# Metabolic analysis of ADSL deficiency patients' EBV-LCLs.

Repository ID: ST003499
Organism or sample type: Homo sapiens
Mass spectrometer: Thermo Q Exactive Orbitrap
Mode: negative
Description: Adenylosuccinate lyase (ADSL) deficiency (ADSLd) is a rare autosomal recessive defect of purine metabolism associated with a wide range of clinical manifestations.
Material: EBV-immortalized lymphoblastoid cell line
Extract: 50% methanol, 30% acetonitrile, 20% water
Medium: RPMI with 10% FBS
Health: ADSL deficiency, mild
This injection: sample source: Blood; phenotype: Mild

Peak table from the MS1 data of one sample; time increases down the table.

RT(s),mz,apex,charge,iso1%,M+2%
397,212.887,5.9e4,-,-,-
397,284.775,4.9e4,-,-,-
397,255.088,4.8e4,-,-,-
398,74.962,3.9e5,-,-,-
398,137.034,2.2e5,-,-,-
398,76.959,1.6e5,-,-,-
398,135.026,1.3e5,-,-,-
398,226.049,9.0e4,-,-,-
398,244.119,7.7e4,-,-,-
398,158.046,5.0e4,-,-,-
399,98.974,1.9e5,-,-,-
399,384.719,1.0e5,-,-,-
399,216.088,6.2e4,-,-,-
399,240.088,5.7e4,-,-,-
399,311.114,5.4e4,-,-,-
399,423.928,5.4e4,-,-,-
399,315.058,5.1e4,-,-,-
399,144.030,5.1e4,-,-,-
399,114.043,5.1e4,-,-,-
399,227.129,4.8e4,-,-,-
401,188.093,4.3e5,1,11,-
401,138.860,2.5e5,-,-,-
401,142.051,2.2e5,-,-,-
401,242.104,1.2e5,-,-,-
401,239.004,9.7e4,-,-,-
401,363.972,8.9e4,-,-,-
401,271.119,6.8e4,-,-,-
401,217.072,5.9e4,-,-,-
401,562.589,5.6e4,-,-,-
401,108.938,5.1e4,-,-,-
402,240.065,2.5e5,-,-,-
402,154.869,2.3e5,-,-,-
402,270.899,9.0e4,-,-,-
402,226.109,8.3e4,-,-,-
402,233.103,7.8e4,-,-,-
402,223.109,7.6e4,-,-,-
402,411.090,7.1e4,-,-,-
402,214.884,6.9e4,-,-,-
402,217.048,5.4e4,-,-,-
402,194.997,5.3e4,-,-,-
